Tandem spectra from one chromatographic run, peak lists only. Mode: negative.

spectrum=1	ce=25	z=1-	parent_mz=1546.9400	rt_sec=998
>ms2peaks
104.8381 -> 100
198.0317 -> 90
203.6222 -> 85
119.4385 -> 84
200.0591 -> 83
201.8484 -> 83
97.3024 -> 80
138.0789 -> 79
104.7054 -> 73
//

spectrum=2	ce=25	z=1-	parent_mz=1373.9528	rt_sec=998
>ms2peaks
253.2183 -> 100
281.2493 -> 68
152.9952 -> 60
78.9583 -> 40
389.2124 -> 35
255.2340 -> 35
227.2017 -> 28
1373.9547 -> 25
645.4573 -> 22
215.7937 -> 19
417.2455 -> 16
253.2444 -> 15
391.2245 -> 13
671.4722 -> 12
618.8891 -> 10
1064.9514 -> 9
93.0943 -> 8
//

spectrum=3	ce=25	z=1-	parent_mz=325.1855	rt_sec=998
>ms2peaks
325.1854 -> 100
189.0083 -> 6
217.8487 -> 2
247.6000 -> 2
91.4155 -> 2
//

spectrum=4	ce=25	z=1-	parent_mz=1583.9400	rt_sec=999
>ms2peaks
215.0181 -> 100
214.4980 -> 69
686.0338 -> 69
79.9725 -> 63
87.0089 -> 61
102.9675 -> 59
//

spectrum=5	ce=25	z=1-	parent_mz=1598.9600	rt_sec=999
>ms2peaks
659.0295 -> 100
215.7634 -> 97
127.7632 -> 97
1385.5510 -> 90
111.7895 -> 86
201.8942 -> 82
80.3099 -> 81
93.1648 -> 79
//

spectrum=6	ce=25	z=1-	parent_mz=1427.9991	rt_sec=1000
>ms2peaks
281.2495 -> 100
253.2181 -> 50
152.9955 -> 44
417.2427 -> 28
78.9582 -> 26
389.2114 -> 19
671.4687 -> 18
699.4998 -> 18
1427.9994 -> 11
435.2530 -> 9
407.2220 -> 7
282.2531 -> 4
96.9688 -> 4
279.2338 -> 3
254.2223 -> 2
807.4634 -> 2
835.4855 -> 2
727.5012 -> 2
755.5209 -> 2
280.2385 -> 1
672.4729 -> 1
415.2288 -> 1
//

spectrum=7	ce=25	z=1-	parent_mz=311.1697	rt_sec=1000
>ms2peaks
174.9559 -> 100
311.1694 -> 90
223.0404 -> 11
241.0498 -> 9
267.0304 -> 9
146.9605 -> 9
242.9436 -> 4
//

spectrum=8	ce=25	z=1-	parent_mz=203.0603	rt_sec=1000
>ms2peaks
161.0129 -> 100
203.0606 -> 28
114.9381 -> 19
160.8927 -> 11
118.9658 -> 10
156.9983 -> 5
115.9201 -> 5
99.9253 -> 4
158.9980 -> 4
//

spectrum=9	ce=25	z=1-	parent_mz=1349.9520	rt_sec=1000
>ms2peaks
255.2337 -> 100
152.9959 -> 49
227.2030 -> 34
391.2261 -> 33
281.2493 -> 25
78.9583 -> 22
1349.9696 -> 20
673.4839 -> 17
979.0779 -> 16
875.4476 -> 15
405.3557 -> 15
477.8729 -> 15
235.0030 -> 14
//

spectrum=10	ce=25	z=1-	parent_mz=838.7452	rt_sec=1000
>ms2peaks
349.9675 -> 100
86.9157 -> 94
213.2227 -> 88
213.9057 -> 81
//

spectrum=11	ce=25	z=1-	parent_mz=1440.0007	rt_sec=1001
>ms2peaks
281.2496 -> 100
279.2339 -> 75
152.9955 -> 71
267.2338 -> 56
78.9582 -> 47
415.2263 -> 24
417.2424 -> 24
685.4853 -> 21
697.4835 -> 20
253.2180 -> 20
403.2273 -> 18
1439.9923 -> 18
433.2372 -> 10
421.2400 -> 8
295.2650 -> 8
96.9690 -> 7
699.5002 -> 6
435.2529 -> 6
683.4712 -> 6
389.2114 -> 5
671.4673 -> 4
255.2337 -> 4
//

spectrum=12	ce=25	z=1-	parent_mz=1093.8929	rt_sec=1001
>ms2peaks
1033.8729 -> 100
281.2490 -> 37
168.0427 -> 33
751.6190 -> 33
777.6284 -> 21
255.2339 -> 20
779.6476 -> 14
253.2183 -> 14
1034.1077 -> 13
78.9582 -> 13
623.1823 -> 8
795.6130 -> 8
//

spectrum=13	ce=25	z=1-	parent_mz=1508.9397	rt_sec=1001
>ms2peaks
281.2483 -> 100
282.2514 -> 52
253.2212 -> 47
367.7772 -> 43
76.7602 -> 39
117.2289 -> 36
//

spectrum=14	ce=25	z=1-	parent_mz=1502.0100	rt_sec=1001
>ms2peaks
281.2493 -> 100
152.9957 -> 95
248.5238 -> 34
78.9581 -> 33
1173.2693 -> 32
690.5799 -> 32
505.3967 -> 30
81.2362 -> 28
221.6839 -> 27
193.8209 -> 27
345.0525 -> 26
79.6291 -> 26
//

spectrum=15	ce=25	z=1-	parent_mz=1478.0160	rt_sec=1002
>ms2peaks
281.2495 -> 100
152.9956 -> 50
78.9581 -> 34
417.2422 -> 23
279.2328 -> 21
303.2369 -> 16
699.4995 -> 11
415.2285 -> 10
305.2510 -> 10
1478.0002 -> 9
721.4796 -> 8
435.2533 -> 8
697.4848 -> 6
96.9689 -> 5
723.5071 -> 4
253.2184 -> 4
179.8856 -> 4
379.1753 -> 4
217.1396 -> 4
749.5073 -> 4
282.2538 -> 3
675.6423 -> 3
//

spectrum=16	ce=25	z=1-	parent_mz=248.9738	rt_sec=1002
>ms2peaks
248.9739 -> 100
112.9849 -> 14
225.1009 -> 1
99.9244 -> 1
//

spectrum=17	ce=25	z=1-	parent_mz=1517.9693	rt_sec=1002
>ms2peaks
281.2495 -> 100
1449.9840 -> 44
253.2179 -> 38
152.9957 -> 21
829.4414 -> 20
857.4705 -> 17
417.2445 -> 15
389.2090 -> 8
98.4652 -> 7
442.5539 -> 6
146.6598 -> 6
374.1870 -> 6
78.7883 -> 6
//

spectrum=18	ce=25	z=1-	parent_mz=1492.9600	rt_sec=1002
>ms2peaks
281.2492 -> 100
152.9959 -> 54
1424.9523 -> 53
255.2345 -> 41
253.2194 -> 37
536.2166 -> 24
1050.7922 -> 21
883.3683 -> 21
319.9433 -> 20
293.2260 -> 20
//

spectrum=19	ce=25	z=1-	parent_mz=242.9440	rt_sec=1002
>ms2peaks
174.9559 -> 100
146.9608 -> 27
162.0316 -> 2
//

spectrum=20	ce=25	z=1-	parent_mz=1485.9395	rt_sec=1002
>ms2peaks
436.9949 -> 100
297.9404 -> 65
905.8482 -> 65
269.9417 -> 61
//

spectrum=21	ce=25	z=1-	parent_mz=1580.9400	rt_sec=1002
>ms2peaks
1290.7212 -> 100
949.8275 -> 87
820.4594 -> 80
99.2746 -> 79
170.1038 -> 79
673.6617 -> 75
835.7762 -> 75
103.2433 -> 72
115.9611 -> 71
78.6095 -> 66
126.3578 -> 64
//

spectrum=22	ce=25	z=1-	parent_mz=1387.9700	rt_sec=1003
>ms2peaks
152.9949 -> 100
281.2498 -> 97
253.2171 -> 85
78.9580 -> 62
214.9156 -> 35
255.2334 -> 31
267.2358 -> 30
389.2112 -> 30
1387.9774 -> 27
377.0400 -> 16
540.2710 -> 16
//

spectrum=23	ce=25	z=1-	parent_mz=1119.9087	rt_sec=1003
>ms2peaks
1059.8970 -> 100
281.2502 -> 82
777.6379 -> 57
168.0428 -> 53
308.9438 -> 24
170.9167 -> 24
//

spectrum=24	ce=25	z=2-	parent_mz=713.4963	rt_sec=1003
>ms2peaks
281.2493 -> 100
253.2189 -> 33
301.8987 -> 21
152.9951 -> 14
158.8086 -> 13
417.2424 -> 11
76.9256 -> 11
617.5630 -> 10
171.9642 -> 9
120.3400 -> 9
//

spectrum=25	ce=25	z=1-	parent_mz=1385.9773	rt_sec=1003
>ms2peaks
253.2182 -> 100
301.8967 -> 58
152.9958 -> 55
78.9581 -> 46
377.2455 -> 46
1097.2118 -> 42
1076.9519 -> 41
1361.3186 -> 39
377.1101 -> 35
82.0471 -> 31
//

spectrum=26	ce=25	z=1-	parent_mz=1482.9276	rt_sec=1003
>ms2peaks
1019.8056 -> 100
452.9706 -> 100
582.2211 -> 99
109.1157 -> 91
170.2127 -> 91
82.8994 -> 87
92.8739 -> 83
//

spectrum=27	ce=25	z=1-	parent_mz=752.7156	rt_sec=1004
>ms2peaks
217.8437 -> 100
230.7589 -> 81
265.4522 -> 81
111.6303 -> 78
256.8860 -> 78
148.4666 -> 73
104.6674 -> 71
//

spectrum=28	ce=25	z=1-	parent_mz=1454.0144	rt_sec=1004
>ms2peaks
281.2496 -> 100
279.2340 -> 46
152.9955 -> 44
78.9582 -> 27
417.2428 -> 26
415.2273 -> 18
697.4846 -> 17
699.5001 -> 16
1454.0140 -> 11
435.2535 -> 9
433.2379 -> 6
253.2186 -> 4
96.9688 -> 3
282.2536 -> 2
755.5232 -> 2
833.4800 -> 2
835.4904 -> 2
753.5129 -> 1
307.2652 -> 1
389.2101 -> 1
280.2386 -> 1
//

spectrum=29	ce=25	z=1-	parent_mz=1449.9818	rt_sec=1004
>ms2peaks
281.2496 -> 100
253.2182 -> 41
1449.9835 -> 35
152.9954 -> 24
829.4424 -> 17
417.2423 -> 17
857.4745 -> 15
389.2104 -> 8
78.9581 -> 6
279.2333 -> 6
255.2332 -> 4
254.9452 -> 3
593.2273 -> 2
831.4605 -> 2
415.2304 -> 2
1185.7367 -> 1
855.4562 -> 1
1167.7456 -> 1
310.9729 -> 1
391.2284 -> 1
417.3030 -> 1
491.2817 -> 1
//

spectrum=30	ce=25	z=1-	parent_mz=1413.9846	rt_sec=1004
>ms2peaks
281.2497 -> 100
152.9955 -> 79
253.2183 -> 74
267.2340 -> 60
78.9583 -> 55
389.2102 -> 29
403.2281 -> 25
417.2419 -> 25
685.4874 -> 19
671.4745 -> 18
1413.9849 -> 17
279.2337 -> 15
96.9691 -> 8
657.4538 -> 8
407.2224 -> 8
255.2330 -> 7
435.2519 -> 7
295.2654 -> 7
421.2336 -> 6
415.2240 -> 6
1385.3752 -> 5
401.0621 -> 5
//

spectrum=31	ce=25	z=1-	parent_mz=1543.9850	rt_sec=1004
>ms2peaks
281.2491 -> 100
279.2344 -> 41
215.1424 -> 36
1231.2552 -> 22
215.1231 -> 22
77.0431 -> 21
280.2363 -> 21
292.6882 -> 21
256.8195 -> 19
115.0807 -> 18
179.4241 -> 18
//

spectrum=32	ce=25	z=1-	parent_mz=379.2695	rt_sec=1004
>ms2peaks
301.9509 -> 100
174.9560 -> 71
121.8670 -> 38
299.3571 -> 36
//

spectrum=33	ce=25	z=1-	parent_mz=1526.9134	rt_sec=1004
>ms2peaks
215.6052 -> 100
281.2493 -> 73
569.7082 -> 64
1333.6033 -> 52
635.8909 -> 51
631.6709 -> 47
244.5452 -> 43
148.8212 -> 43
149.9144 -> 41
//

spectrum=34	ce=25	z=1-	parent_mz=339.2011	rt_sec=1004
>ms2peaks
339.2012 -> 100
214.1808 -> 12
214.2029 -> 11
264.7453 -> 6
154.0862 -> 5
//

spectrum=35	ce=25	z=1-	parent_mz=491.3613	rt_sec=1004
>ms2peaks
301.9513 -> 100
168.0440 -> 48
115.9053 -> 43
81.4088 -> 38
112.2925 -> 36
171.7373 -> 35
//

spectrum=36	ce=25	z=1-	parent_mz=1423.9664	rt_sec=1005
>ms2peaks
281.2495 -> 100
253.2180 -> 60
1423.9680 -> 57
255.2333 -> 54
152.9954 -> 37
829.4399 -> 24
831.4600 -> 24
78.9581 -> 14
391.2286 -> 13
417.2417 -> 12
279.2344 -> 12
389.2122 -> 11
227.2027 -> 8
803.4335 -> 7
857.4740 -> 6
439.8348 -> 5
1049.4062 -> 5
340.0770 -> 4
213.7674 -> 4
230.2655 -> 4
527.7159 -> 4
//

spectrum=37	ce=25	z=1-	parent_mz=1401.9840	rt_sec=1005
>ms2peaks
281.2496 -> 100
255.2337 -> 71
253.2181 -> 71
152.9955 -> 67
78.9582 -> 43
673.4835 -> 27
391.2271 -> 27
389.2115 -> 26
671.4683 -> 25
417.2421 -> 21
1401.9835 -> 19
409.2365 -> 10
407.2214 -> 10
435.2541 -> 7
645.4537 -> 6
699.4986 -> 6
227.2017 -> 6
96.9688 -> 6
279.2340 -> 3
282.2527 -> 3
283.2645 -> 3
363.1954 -> 3
//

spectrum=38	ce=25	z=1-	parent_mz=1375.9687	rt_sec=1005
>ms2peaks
255.2337 -> 100
152.9955 -> 62
281.2497 -> 54
78.9582 -> 33
391.2271 -> 33
253.2182 -> 30
227.2020 -> 26
645.4543 -> 24
673.4849 -> 23
1375.9729 -> 17
409.2376 -> 15
417.2420 -> 11
363.1958 -> 8
389.2105 -> 7
301.9029 -> 5
381.2069 -> 5
96.9692 -> 4
435.2510 -> 3
407.2235 -> 3
809.4920 -> 3
701.4928 -> 3
283.2658 -> 3
//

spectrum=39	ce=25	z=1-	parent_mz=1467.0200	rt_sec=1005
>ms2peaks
281.2497 -> 100
152.9957 -> 65
78.9583 -> 31
279.2342 -> 29
282.2539 -> 27
267.2346 -> 24
253.2199 -> 21
301.9504 -> 17
305.2513 -> 16
417.2451 -> 15
415.2273 -> 11
389.2119 -> 11
280.2367 -> 10
626.7119 -> 10
292.9738 -> 10
402.7754 -> 10
560.8431 -> 10
233.9700 -> 9
569.3213 -> 9
128.0842 -> 9
137.0481 -> 9
190.1661 -> 9
//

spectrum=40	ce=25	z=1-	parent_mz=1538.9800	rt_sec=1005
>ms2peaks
436.9943 -> 100
344.9457 -> 90
281.2497 -> 85
96.8290 -> 76
86.7215 -> 74
95.0660 -> 74
//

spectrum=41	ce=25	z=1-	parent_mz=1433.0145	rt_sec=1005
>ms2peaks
282.2532 -> 100
281.2494 -> 85
152.9953 -> 78
78.9580 -> 59
253.2188 -> 46
283.2578 -> 42
255.2261 -> 25
789.0915 -> 23
1433.0095 -> 23
254.2216 -> 22
366.7494 -> 20
194.2016 -> 19
223.0796 -> 19
116.9391 -> 17
//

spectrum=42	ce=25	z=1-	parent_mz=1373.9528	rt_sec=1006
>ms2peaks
253.2182 -> 100
152.9958 -> 76
281.2499 -> 58
255.2331 -> 39
78.9582 -> 35
389.2110 -> 31
1304.5760 -> 28
215.8052 -> 25
496.0943 -> 23
785.3964 -> 23
954.1422 -> 22
124.0740 -> 22
574.2554 -> 21
153.0262 -> 20
137.0137 -> 20
232.0305 -> 20
//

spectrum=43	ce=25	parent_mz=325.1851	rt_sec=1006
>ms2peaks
325.1848 -> 100
141.0486 -> 4
217.8517 -> 4
230.2507 -> 4
//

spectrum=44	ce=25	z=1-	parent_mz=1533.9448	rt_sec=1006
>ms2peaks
1040.5829 -> 100
1434.8257 -> 87
351.6346 -> 73
1041.2421 -> 73
//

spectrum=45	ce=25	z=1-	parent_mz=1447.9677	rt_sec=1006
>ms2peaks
301.8983 -> 100
281.2496 -> 95
279.2333 -> 75
253.2190 -> 54
92.0140 -> 50
971.7908 -> 48
//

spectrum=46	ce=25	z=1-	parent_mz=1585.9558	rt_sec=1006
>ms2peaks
281.2487 -> 100
525.9653 -> 41
173.5883 -> 38
557.6525 -> 37
204.3105 -> 36
457.7438 -> 35
251.7889 -> 35
231.2935 -> 35
386.7637 -> 32
99.1404 -> 31
//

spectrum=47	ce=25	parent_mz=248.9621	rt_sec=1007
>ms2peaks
112.9848 -> 100
//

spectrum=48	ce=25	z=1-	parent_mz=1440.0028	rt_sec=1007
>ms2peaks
281.2497 -> 100
152.9956 -> 77
279.2339 -> 65
267.2339 -> 58
78.9581 -> 48
253.2186 -> 25
415.2287 -> 25
1439.9849 -> 20
685.4860 -> 18
417.2440 -> 18
301.9483 -> 16
697.4867 -> 16
403.2249 -> 12
433.2404 -> 12
269.2476 -> 10
1016.4735 -> 10
295.2659 -> 10
1427.9180 -> 9
1130.1586 -> 8
536.8918 -> 7
97.9909 -> 7
//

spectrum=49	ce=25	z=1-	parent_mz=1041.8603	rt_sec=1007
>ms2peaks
981.8336 -> 100
168.0433 -> 31
283.2661 -> 28
255.2353 -> 26
646.7498 -> 22
148.8963 -> 21
216.0098 -> 20
424.0771 -> 19
164.2154 -> 18
194.1030 -> 17
//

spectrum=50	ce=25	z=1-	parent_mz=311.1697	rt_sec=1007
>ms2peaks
311.1692 -> 100
174.9559 -> 62
223.0411 -> 12
301.9472 -> 11
267.0310 -> 10
241.0535 -> 5
282.1505 -> 4
127.9137 -> 4
200.0926 -> 3
//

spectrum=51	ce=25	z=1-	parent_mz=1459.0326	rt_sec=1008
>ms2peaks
282.2541 -> 100
281.2501 -> 95
152.9953 -> 54
280.2397 -> 50
78.9583 -> 47
145.1318 -> 29
77.0538 -> 28
335.9902 -> 28
129.0986 -> 27
//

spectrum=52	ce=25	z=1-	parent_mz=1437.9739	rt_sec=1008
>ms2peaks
281.2503 -> 100
217.8413 -> 57
152.9949 -> 55
253.2201 -> 55
1437.9697 -> 53
1114.9501 -> 45
156.8383 -> 40
603.9698 -> 39
142.8488 -> 38
//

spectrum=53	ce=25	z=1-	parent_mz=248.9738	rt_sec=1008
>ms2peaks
248.9740 -> 100
112.9849 -> 15
99.9250 -> 1
156.9394 -> 1
//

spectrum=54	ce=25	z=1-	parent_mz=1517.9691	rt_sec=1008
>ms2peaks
281.2495 -> 100
1449.9764 -> 44
253.2184 -> 39
152.9957 -> 23
857.4747 -> 16
301.8987 -> 14
417.2427 -> 13
829.4462 -> 12
255.2343 -> 12
279.2347 -> 10
1075.1229 -> 8
99.4646 -> 8
958.8829 -> 8
389.2136 -> 8
262.1550 -> 7
190.1015 -> 7
216.5282 -> 7
81.0516 -> 7
285.2693 -> 6
264.6273 -> 6
328.6622 -> 6
105.3755 -> 6
//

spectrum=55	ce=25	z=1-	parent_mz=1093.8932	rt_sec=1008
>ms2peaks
1033.8746 -> 100
751.6107 -> 51
281.2492 -> 50
168.0430 -> 39
696.4844 -> 22
779.6499 -> 21
78.9582 -> 18
331.0863 -> 18
281.9534 -> 17
222.1172 -> 17
309.3806 -> 16
91.8894 -> 16
//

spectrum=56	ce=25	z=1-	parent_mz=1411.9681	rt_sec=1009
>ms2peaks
78.9584 -> 100
152.9961 -> 81
281.2520 -> 70
1411.9719 -> 64
78.9253 -> 51
85.0512 -> 46
//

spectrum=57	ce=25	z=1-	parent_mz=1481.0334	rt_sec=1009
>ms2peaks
281.2497 -> 100
152.9954 -> 60
78.9582 -> 36
305.2500 -> 31
282.2535 -> 30
279.2350 -> 25
417.2433 -> 23
307.2650 -> 11
306.2527 -> 10
1481.0225 -> 10
418.2453 -> 9
724.5048 -> 8
415.2290 -> 8
699.4995 -> 8
700.5135 -> 7
280.2371 -> 7
723.5020 -> 7
96.9688 -> 6
441.2435 -> 6
435.2542 -> 6
442.2479 -> 5
416.2310 -> 5
//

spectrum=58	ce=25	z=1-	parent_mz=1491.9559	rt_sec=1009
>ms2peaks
281.2494 -> 100
152.9955 -> 41
1423.9742 -> 23
417.2428 -> 22
279.2326 -> 22
255.2335 -> 20
81.9219 -> 13
733.5240 -> 11
329.9371 -> 11
225.7831 -> 11
358.9502 -> 10
//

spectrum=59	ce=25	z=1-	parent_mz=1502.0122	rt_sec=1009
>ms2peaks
281.2493 -> 100
152.9958 -> 25
305.2498 -> 21
857.4756 -> 14
1299.8964 -> 12
1291.6774 -> 12
363.2031 -> 12
608.6943 -> 11
428.0586 -> 11
686.6343 -> 11
79.5224 -> 10
533.0169 -> 10
102.9197 -> 9
160.7626 -> 9
//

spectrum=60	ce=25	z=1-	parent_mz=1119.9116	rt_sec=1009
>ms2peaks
1059.8943 -> 100
168.0428 -> 47
182.0196 -> 41
281.2540 -> 39
182.0392 -> 33
84.9098 -> 32
//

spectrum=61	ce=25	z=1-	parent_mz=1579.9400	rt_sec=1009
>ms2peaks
214.9065 -> 100
151.6332 -> 45
278.1864 -> 43
//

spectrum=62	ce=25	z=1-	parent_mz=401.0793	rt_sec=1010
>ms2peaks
331.1118 -> 100
357.0903 -> 58
313.0988 -> 39
301.8961 -> 28
294.8872 -> 18
103.9652 -> 15
//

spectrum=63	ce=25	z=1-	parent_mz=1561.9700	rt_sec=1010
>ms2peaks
281.2485 -> 100
703.7914 -> 79
493.0725 -> 77
86.8508 -> 66
299.0738 -> 63
118.5439 -> 62
504.1986 -> 61
//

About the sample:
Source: Homo sapiens
Acquired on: ABI Sciex 6600 TripleTOF
Strain: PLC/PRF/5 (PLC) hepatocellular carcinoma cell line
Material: Cultured cells
Genotype: circLARP2 knockout
Run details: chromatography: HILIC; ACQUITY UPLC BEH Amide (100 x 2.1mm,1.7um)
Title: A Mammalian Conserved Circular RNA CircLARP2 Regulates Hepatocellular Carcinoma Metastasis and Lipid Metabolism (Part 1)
